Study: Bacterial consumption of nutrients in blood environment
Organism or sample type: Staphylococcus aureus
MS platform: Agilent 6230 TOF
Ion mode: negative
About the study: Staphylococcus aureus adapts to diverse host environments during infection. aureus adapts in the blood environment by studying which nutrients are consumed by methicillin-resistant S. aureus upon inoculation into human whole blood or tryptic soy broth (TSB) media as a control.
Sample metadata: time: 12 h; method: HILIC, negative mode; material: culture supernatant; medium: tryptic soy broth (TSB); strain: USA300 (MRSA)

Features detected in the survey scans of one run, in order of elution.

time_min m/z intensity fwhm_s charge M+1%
8.68 258.049 8.4e3 15 - -
8.68 568.308 5.6e3 27 1 42
8.70 174.087 4.5e4 13 1 12
8.70 685.359 7.8e3 18 1 47
8.70 1141.764 6.8e3 14 1 68
8.70 210.066 5.8e3 14 - -
8.73 65.999 9.9e3 100 - -
8.73 428.214 7.5e3 31 - -
8.73 551.319 5.4e3 33 1 43
8.75 741.326 5.2e3 18 - -
8.77 649.512 2.9e4 100 - -
8.77 1021.635 7.0e3 18 - -
8.77 145.931 6.6e3 16 - -
8.77 668.344 6.3e3 19 1 45
8.78 672.335 2.5e4 25 1 36
8.78 756.297 2.3e4 23 1 42
8.78 342.180 6.0e3 24 - -
8.78 611.133 5.2e3 17 - -
8.83 252.145 2.3e4 33 1 23
8.83 341.182 1.1e4 31 - -
8.83 740.323 9.2e3 24 - -
8.83 827.268 5.8e3 12 1 42
8.87 208.975 5.1e3 15 - -
8.88 488.199 2.6e4 20 1 24
8.88 526.155 1.2e4 17 1 31
8.90 120.038 1.1e4 108 - -
8.90 510.182 7.9e3 20 - -
8.90 220.938 5.7e3 28 - -
8.93 232.092 1.6e4 26 - -
8.93 326.078 8.5e3 24 - -
8.93 203.101 5.9e3 12 - -
8.93 208.082 5.8e3 57 - -
8.95 519.241 9.5e3 25 1 34
8.95 90.134 6.8e3 9 - -
8.96 333.007 1.1e4 17 - -
8.96 394.064 6.8e3 20 - -
8.98 228.097 2.2e4 30 1 16
8.98 331.002 1.5e4 18 - -
9.00 298.010 9.7e3 10 - -
9.01 805.354 1.3e4 15 1 48
9.01 282.036 1.1e4 10 - -
9.01 608.340 9.8e3 16 1 32
9.01 365.996 6.3e3 12 - -
9.01 154.037 5.4e3 65 - -
9.03 224.076 3.2e4 48 - -
9.03 127.014 6.1e3 177 - -
9.03 765.306 5.8e3 11 - -
9.03 300.076 5.2e3 13 - -
9.05 284.131 6.3e3 15 - -
9.05 448.163 5.5e3 8 - -
9.05 196.024 5.4e3 110 - -
9.06 791.339 1.3e4 14 1 44
9.06 86.987 6.1e3 50 - -
9.08 775.344 1.6e4 14 1 43
9.08 310.102 1.4e4 22 - -
9.10 475.221 1.0e4 19 1 40
9.10 136.985 8.9e3 43 - -
9.10 202.082 7.7e3 15 - -
9.10 234.103 7.7e3 20 - -
9.11 389.040 1.2e4 71 - -
9.11 796.331 1.1e4 10 1 46
9.11 207.087 1.0e4 29 - -
9.11 278.089 9.8e3 20 - -
9.11 360.187 5.3e3 23 - -
9.13 374.131 2.1e4 13 1 20
9.13 406.193 1.8e4 25 - -
9.13 378.092 7.9e3 21 - -
9.13 135.028 7.8e3 57 - -
9.13 323.132 6.5e3 6 - -
9.13 812.306 6.4e3 13 1 48
9.13 753.416 5.8e3 13 1 54
9.13 786.305 5.2e3 12 1 70
9.15 573.305 1.4e4 55 - -
9.15 355.197 1.1e4 13 - -
9.15 186.917 7.8e3 74 - -
9.15 181.976 5.7e3 49 - -
9.16 89.024 2.8e4 91 - -
9.16 549.180 2.1e4 10 1 26
9.16 253.093 1.8e4 27 - -
9.16 963.551 1.3e4 25 1 61
9.16 129.973 1.3e4 39 - -
9.16 589.309 7.8e3 71 - -
9.16 295.057 7.3e3 12 - -
9.16 587.133 6.9e3 29 1 30
9.18 474.183 1.3e4 21 - -
9.18 248.037 9.0e3 23 - -
9.18 571.163 7.3e3 13 1 36
9.18 533.252 7.0e3 19 - -
9.18 220.073 5.4e3 42 - -
9.20 232.025 2.9e4 11 - -
9.20 276.069 1.1e4 33 - -
9.20 783.352 8.5e3 11 1 46
9.20 251.098 7.2e3 99 - -
9.20 1021.613 7.1e3 19 - -
9.20 703.251 5.2e3 10 - -
9.21 200.017 1.2e4 12 - -
9.21 417.191 1.1e4 12 1 43
9.21 278.031 9.4e3 11 - -
9.21 372.137 8.4e3 16 - -
9.21 343.123 6.8e3 9 - -
9.21 221.997 6.8e3 13 - -
9.21 224.999 5.9e3 32 - -
9.21 260.026 5.6e3 9 - -
9.21 315.988 5.6e3 12 - -
9.21 567.241 5.3e3 12 - -
9.23 398.153 3.1e4 12 1 23
9.23 300.013 2.7e4 10 1 14
9.23 532.251 1.8e4 10 - -
9.23 200.015 1.1e4 9 - -
9.23 604.247 5.7e3 13 - -
9.23 627.239 5.7e3 13 - -
9.23 202.012 5.6e3 10 - -
9.23 679.249 5.2e3 12 - -
9.25 611.262 1.1e4 13 - -
9.25 216.046 8.0e3 30 - -
9.25 337.122 7.3e3 8 - -
9.25 310.106 5.4e3 21 - -
9.25 373.163 5.4e3 15 - -
9.25 751.435 5.3e3 14 - -
9.26 435.199 3.6e4 10 1 26
9.26 396.164 2.0e4 17 1 28
9.26 462.185 9.0e3 12 - -
9.26 337.127 6.6e3 13 - -
9.26 601.239 6.2e3 13 1 45
9.28 295.054 1.2e4 14 - -
9.30 480.131 4.6e4 51 1 22
9.30 288.122 2.7e4 33 - -
9.30 290.119 1.0e4 44 - -
9.30 472.196 6.3e3 15 - -
9.31 544.211 3.0e4 10 - -
9.31 389.145 1.0e4 8 1 43
9.31 744.332 7.9e3 12 1 45
9.31 323.130 6.9e3 11 - -
9.31 326.096 6.5e3 22 - -
9.31 251.095 6.4e3 10 - -
9.31 564.196 5.6e3 11 - -
9.31 604.240 5.3e3 6 - -
9.33 388.146 4.1e4 10 - -
9.33 529.261 9.8e3 13 - -
9.33 307.101 5.6e3 21 - -
9.33 887.963 5.4e3 9 2 95
9.35 402.116 3.0e4 17 - -
9.35 375.106 1.0e4 10 - -
9.36 385.134 2.2e4 9 1 22
9.36 453.122 1.4e4 9 - -
9.36 415.192 7.1e3 9 - -
9.36 245.071 6.7e3 7 - -
9.36 469.098 5.9e3 11 - -
9.36 407.147 5.7e3 4 - -
9.38 404.140 3.4e4 8 1 21
9.38 622.355 9.3e3 10 1 39
9.38 440.121 8.4e3 12 - -
9.38 1037.996 6.5e3 74 - -
9.38 442.111 5.4e3 11 - -
9.38 462.101 5.1e3 7 - -
9.40 428.208 5.5e3 17 - -
9.41 431.138 2.0e4 10 1 19
9.41 555.245 1.8e4 10 1 35
9.41 289.119 9.5e3 21 - -
9.41 574.283 6.7e3 5 - -
9.41 450.163 6.2e3 30 - -
9.43 333.140 4.3e4 8 1 15
9.43 309.100 6.2e3 7 - -
9.43 495.300 6.1e3 23 - -
9.43 330.139 5.7e3 11 - -
9.43 514.218 5.2e3 5 - -
9.45 334.140 6.2e3 13 - -
9.45 583.247 5.9e3 9 - -
9.46 369.117 3.8e4 8 - -
9.46 295.075 2.9e4 5 - -
9.46 259.103 2.6e4 9 - -
9.46 333.078 1.7e4 14 1 25
9.46 372.112 1.3e4 10 - -
9.46 297.086 1.2e4 11 - -
9.48 620.216 3.5e4 9 1 31
9.48 576.268 3.2e4 12 1 36
9.48 371.121 2.0e4 10 - -
9.48 906.382 1.2e4 11 1 48
9.48 571.238 1.1e4 7 - -
9.48 928.363 8.1e3 11 1 38
9.48 1021.592 6.9e3 8 - -
9.48 704.299 5.9e3 10 - -
9.48 460.202 5.6e3 15 - -
9.50 884.400 2.9e4 10 1 43
9.50 531.195 2.8e4 6 1 29
9.50 417.122 2.6e4 8 1 22
9.50 328.089 1.6e4 7 - -
9.50 569.232 1.5e4 7 - -
9.50 851.363 1.3e4 9 1 56
9.50 642.201 1.2e4 6 - -
9.50 584.302 1.1e4 12 - -
9.50 366.126 1.0e4 7 1 30
9.50 448.168 7.4e3 10 - -
9.50 693.207 6.3e3 11 - -
9.50 563.228 5.9e3 6 - -
9.50 879.365 5.5e3 7 - -
9.50 711.225 5.4e3 11 1 60
9.51 635.247 3.4e4 10 1 35
9.51 824.382 1.4e4 8 1 40
9.51 651.222 1.1e4 11 1 44
